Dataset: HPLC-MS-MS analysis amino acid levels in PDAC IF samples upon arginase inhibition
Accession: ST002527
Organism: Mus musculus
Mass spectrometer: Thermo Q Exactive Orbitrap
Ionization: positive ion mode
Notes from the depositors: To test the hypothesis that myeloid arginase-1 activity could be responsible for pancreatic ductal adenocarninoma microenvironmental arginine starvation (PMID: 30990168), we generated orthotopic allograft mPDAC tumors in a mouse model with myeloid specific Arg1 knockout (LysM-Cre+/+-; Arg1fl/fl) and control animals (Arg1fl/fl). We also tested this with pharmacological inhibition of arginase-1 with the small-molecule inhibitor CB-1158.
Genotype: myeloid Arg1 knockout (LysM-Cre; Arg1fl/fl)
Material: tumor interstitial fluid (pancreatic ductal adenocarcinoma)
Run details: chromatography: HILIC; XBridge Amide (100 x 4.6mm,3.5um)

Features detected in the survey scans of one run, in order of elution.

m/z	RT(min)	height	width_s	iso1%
140.1182	11.83	1.7e5	25	-
361.1278	11.83	1.7e5	19	-
339.1456	11.83	1.5e5	22	-
278.2045	11.83	1.1e5	10	-
281.1264	11.83	1.1e5	30	-
298.0219	11.83	9.6e4	28	-
456.2549	11.83	9.4e4	19	-
139.3364	11.83	8.9e4	19	-
140.8854	11.83	8.7e4	15	-
104.0867	11.83	8.4e4	32	-
192.1421	11.83	8.1e4	19	-
301.1898	11.83	7.9e4	26	-
163.1108	11.83	7.9e4	26	-
175.1438	11.83	7.2e4	35	-
377.1010	11.83	5.9e4	21	-
201.1119	11.83	5.6e4	109	-
298.0962	11.83	4.8e4	36	-
316.1611	11.83	4.4e4	22	-
155.0786	11.83	4.0e4	17	-
142.1225	11.83	4.0e4	92	-
77.0709	11.83	3.9e4	21	-
375.0974	11.83	3.4e4	18	-
420.3178	11.83	3.3e4	33	-
118.1225	11.83	3.0e4	71	-
341.0638	11.83	2.9e4	12	-
140.1657	11.85	1.5e5	9	-
199.1425	11.85	1.4e5	31	-
202.0435	11.85	5.1e4	24	-
123.0884	11.85	5.0e4	28	-
229.0945	11.85	4.9e4	18	-
139.1230	11.85	3.8e4	15	-
116.0898	11.87	6.7e4	43	-
174.1232	11.87	3.7e4	15	-
123.0550	11.90	7.9e5	19	-
122.1014	11.90	2.0e5	21	-
74.0722	11.90	1.4e5	34	-
258.1096	11.90	6.7e4	13	-
204.1227	11.90	5.4e4	51	-
268.1627	11.90	4.7e4	12	-
147.0841	11.90	4.3e4	42	-
147.0779	11.90	3.3e4	6	-
322.1686	11.90	3.2e4	22	-
387.1789	11.90	3.0e4	12	-
345.0771	11.90	2.9e4	63	-
121.1003	11.92	2.3e5	44	-
140.0500	11.92	1.7e5	15	-
122.0378	11.92	6.6e4	23	-
222.0980	11.92	5.8e4	29	-
77.0269	11.92	5.7e4	25	-
93.0991	11.92	5.3e4	31	-
142.9479	11.92	4.9e4	15	-
140.1256	11.95	3.0e5	16	-
140.0911	11.95	1.7e5	12	-
122.1094	11.95	1.7e5	17	-
141.1117	11.95	1.0e5	23	-
199.0008	11.95	6.3e4	133	-
185.1543	11.95	5.7e4	19	-
219.0812	11.95	5.4e4	29	-
185.1646	11.95	4.5e4	112	-
139.1229	11.95	4.3e4	21	-
301.1686	11.95	4.2e4	25	-
122.1124	11.95	3.8e4	25	-
175.1120	11.97	2.7e5	7	-
286.2130	11.97	2.1e5	21	13
136.1000	11.97	1.1e5	34	-
133.1333	11.97	9.5e4	22	-
358.1830	11.97	6.2e4	25	-
130.0907	11.97	6.2e4	10	-
277.1042	11.97	4.7e4	50	-
138.1154	11.97	4.1e4	63	-
365.1558	11.97	3.1e4	16	-
147.1057	12.00	2.0e5	12	-
155.1329	12.00	9.3e4	21	-
147.1041	12.00	7.4e4	16	-
463.2596	12.00	5.1e4	19	-
120.0805	12.00	5.0e4	9	-
140.1353	12.00	4.3e4	21	-
321.1298	12.00	3.5e4	31	-
152.0699	12.00	2.9e4	10	-
176.1158	12.02	3.3e5	27	-
140.1282	12.02	2.3e5	12	-
154.1297	12.02	1.9e5	25	-
359.2380	12.02	8.6e4	24	-
157.1310	12.02	6.1e4	19	-
185.0979	12.02	6.0e4	24	-
349.2297	12.02	5.9e4	22	-
368.1916	12.02	5.9e4	24	-
175.0923	12.02	5.8e4	19	-
147.1324	12.02	5.7e4	18	-
309.1648	12.02	5.3e4	32	-
170.0923	12.02	5.2e4	40	-
252.1438	12.02	5.0e4	46	-
368.1320	12.02	4.3e4	37	-
314.2188	12.02	4.1e4	19	-
210.2667	12.02	3.4e4	19	-
485.3076	12.02	3.2e4	10	-
154.1234	12.05	7.5e5	29	-
84.0807	12.05	7.2e5	12	-
260.1965	12.05	5.5e5	21	13
184.1298	12.05	4.3e5	32	-
197.1005	12.05	3.5e5	35	-
223.0827	12.05	3.5e5	33	-
148.1096	12.05	2.6e5	27	-
211.2729	12.05	1.3e5	100	-
122.1017	12.05	1.2e5	31	-
169.0941	12.05	1.1e5	24	-
245.0805	12.05	1.0e5	34	-
167.1031	12.05	9.8e4	27	-
330.1771	12.05	9.6e4	27	-
294.2271	12.05	8.9e4	15	-
140.1227	12.05	8.5e4	31	-
122.1034	12.05	6.2e4	22	-
179.1280	12.05	4.1e4	13	-
352.1586	12.05	4.1e4	22	-
122.1322	12.05	3.6e4	17	-
346.1504	12.05	3.3e4	18	-
213.0744	12.07	3.2e5	30	8
207.0503	12.07	1.9e5	33	-
158.0924	12.07	1.0e5	29	-
140.0506	12.07	9.0e4	18	-
91.0834	12.07	7.4e4	31	-
206.0770	12.07	3.8e4	6	-
123.0843	12.07	3.4e4	7	-
128.1070	12.07	2.9e4	43	-
147.1068	12.09	2.5e5	25	-
175.1084	12.09	8.5e4	28	-
190.1562	12.09	6.3e4	24	-
183.1201	12.09	3.5e4	18	-
185.1198	12.12	2.7e5	15	-
175.1124	12.12	2.6e5	18	-
191.0763	12.12	2.0e5	33	-
90.0945	12.12	1.5e5	40	-
130.0971	12.12	1.4e5	16	-
177.1226	12.12	1.2e5	29	-
137.1163	12.12	1.0e5	33	-
155.1334	12.12	9.5e4	19	-
148.1182	12.12	8.6e4	22	-
419.3146	12.12	7.9e4	102	-
185.1407	12.12	6.8e4	22	-
223.0240	12.12	5.3e4	28	-
177.1089	12.12	5.1e4	27	-
245.0646	12.12	5.1e4	41	-
131.0835	12.12	4.4e4	32	-
84.0807	12.14	6.9e5	9	6
207.1087	12.14	3.9e5	33	-
185.1355	12.14	2.6e5	32	-
147.1077	12.14	2.0e5	12	-
155.1215	12.14	7.6e4	10	-
130.0911	12.14	6.7e4	16	-
147.1222	12.14	5.6e4	24	-
175.1300	12.14	5.5e4	25	-
163.1073	12.14	5.1e4	28	-
162.1255	12.14	4.6e4	19	-
99.0916	12.14	3.7e4	41	-
338.1911	12.14	3.6e4	9	-
157.1078	12.14	3.0e4	10	-
140.1257	12.17	1.0e5	13	-
286.1068	12.17	6.3e4	36	-
253.0947	12.17	4.1e4	31	-
175.1353	12.17	3.2e4	15	-
93.0649	12.17	3.1e4	13	-
215.0645	12.19	6.7e4	31	-
138.1156	12.22	3.1e4	6	-
229.0903	12.22	3.0e4	21	-
199.0907	12.24	5.8e4	34	-
130.1054	12.24	5.8e4	37	-
185.1546	12.24	4.0e4	12	-
160.1804	12.24	3.1e4	9	-
117.1022	12.27	3.2e4	12	-
369.2485	12.29	3.1e5	21	-
235.0563	12.29	5.5e4	40	-
143.1175	12.29	4.0e4	35	-
161.1353	12.29	3.6e4	18	-
159.0914	12.29	3.6e4	7	-
139.1229	12.32	4.3e4	28	-
240.0379	12.32	2.9e4	31	-
175.1269	12.34	1.3e5	18	-
140.1258	12.34	7.1e4	10	-
370.2519	12.37	4.9e4	24	-
209.1280	12.37	3.9e4	22	-
123.0551	12.39	7.7e5	60	-
243.0989	12.39	3.2e4	46	-
140.0885	12.41	7.5e4	15	-
185.1201	12.44	1.1e5	12	-
141.1140	12.46	4.3e4	12	-
325.1599	12.59	9.9e4	30	-
138.1159	12.59	2.9e4	45	-
142.9479	12.66	6.1e4	94	-
141.1142	12.69	2.9e4	20	-
193.1546	12.76	5.9e4	15	-
140.1429	12.84	3.3e4	46	-
201.9640	12.84	3.2e4	77	-
122.0797	12.86	4.9e4	47	-
122.0935	12.94	3.1e4	15	-
146.1708	12.96	3.9e4	95	-
251.1994	12.96	3.4e4	52	-
298.1868	13.04	7.6e4	25	-
159.1489	13.12	5.2e4	51	-
123.0552	13.14	6.2e5	12	-
155.0870	13.14	6.9e4	106	-
146.1589	13.14	3.4e4	54	-
119.1178	13.22	3.4e4	26	-
146.1592	13.22	3.2e4	45	-
153.0900	13.27	2.0e5	114	-
123.0552	13.35	6.0e5	8	-
117.1134	13.35	1.4e5	120	-
206.1516	13.37	1.5e5	23	18
81.0447	13.40	8.3e5	15	-
123.0552	13.50	6.1e5	14	-
351.1574	13.50	5.1e4	114	-
146.1593	13.73	4.1e4	45	-
400.3047	13.89	3.0e4	59	-
346.3308	13.97	2.9e5	86	21
286.2484	13.97	2.5e5	107	-
123.0552	14.07	6.2e5	32	-
372.3464	14.09	4.9e4	39	-
146.1590	14.25	4.4e4	32	-
343.3060	14.35	3.0e4	20	-
146.1590	14.40	6.0e4	23	-
123.0552	14.43	5.6e5	9	-
146.1602	14.43	5.7e4	20	-
147.1707	14.43	2.9e4	31	-
400.3048	14.61	4.9e4	17	-
414.3206	14.61	4.0e4	23	-
458.3454	14.61	3.5e4	20	-
444.3311	14.63	8.1e4	17	29
488.3573	14.63	5.5e4	18	44
74.0600	14.66	7.9e5	160	-
123.0552	14.66	6.1e5	15	-
346.3309	14.66	5.1e5	17	22
318.2996	14.66	1.0e5	17	20
372.3465	14.66	7.9e4	17	23
344.3154	14.68	4.3e4	18	-
